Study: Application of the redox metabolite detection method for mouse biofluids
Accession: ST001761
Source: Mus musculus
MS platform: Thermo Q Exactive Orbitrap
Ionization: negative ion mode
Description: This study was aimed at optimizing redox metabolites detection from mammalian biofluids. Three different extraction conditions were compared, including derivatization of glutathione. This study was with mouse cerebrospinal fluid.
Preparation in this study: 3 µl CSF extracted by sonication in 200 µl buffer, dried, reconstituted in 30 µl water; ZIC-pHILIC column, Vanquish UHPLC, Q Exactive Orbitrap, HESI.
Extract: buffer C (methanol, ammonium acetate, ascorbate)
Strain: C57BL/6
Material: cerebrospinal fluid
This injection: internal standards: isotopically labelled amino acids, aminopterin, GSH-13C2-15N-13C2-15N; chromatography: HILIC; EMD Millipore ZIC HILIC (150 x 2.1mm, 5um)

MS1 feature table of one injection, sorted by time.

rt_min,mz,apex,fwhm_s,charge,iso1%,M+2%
20.51,262.878,3.3e4,21,-,-,-
20.51,344.824,2.8e4,15,-,-,-
20.51,504.756,2.5e4,18,-,-,-
20.51,298.877,2.2e4,29,-,-,-
20.53,160.949,1.4e5,32,-,-,-
20.53,342.826,9.1e4,26,-,-,-
20.53,382.818,8.5e4,27,-,-,-
20.53,236.861,7.9e4,22,-,-,-
20.53,358.800,4.7e4,12,-,-,-
20.53,398.792,4.4e4,16,-,-,-
20.53,464.764,4.0e4,21,-,-,-
20.53,198.905,3.2e4,23,-,-,-
20.53,216.931,2.5e4,35,-,-,-
20.56,276.854,8.3e4,24,-,-,-
20.56,95.986,5.2e4,35,-,-,-
20.58,90.971,1.3e5,45,-,-,-
20.58,144.975,4.4e4,17,-,-,-
20.58,156.940,2.0e4,35,-,-,-
20.61,278.852,2.6e4,11,-,-,-
20.61,133.066,2.1e4,21,-,-,-
20.63,121.030,2.4e5,48,-,-,-
20.63,135.030,2.3e5,21,-,-,-
20.63,260.880,2.0e5,30,-,-,-
20.63,426.799,3.5e4,14,-,-,-
20.63,254.863,2.4e4,14,-,-,-
20.66,118.958,5.7e4,32,-,-,-
20.66,360.827,2.7e4,24,-,-,-
20.66,74.968,2.0e4,20,-,-,-
20.71,222.885,4.3e4,31,-,-,-
20.71,154.916,3.2e4,29,-,-,-
20.71,220.147,2.8e4,18,-,-,-
20.71,169.098,2.0e4,18,-,-,-
20.74,110.025,1.4e5,42,-,-,-
20.74,127.040,2.1e4,45,-,-,-
20.76,134.047,3.6e4,14,-,-,-
20.76,262.903,3.3e4,8,-,-,-
20.79,306.986,2.6e4,5,-,-,-
20.79,432.921,2.5e4,5,-,-,-
20.81,90.971,1.5e5,8,-,-,-
20.84,96.977,5.2e4,23,-,-,-
20.94,277.145,2.1e4,5,-,-,-
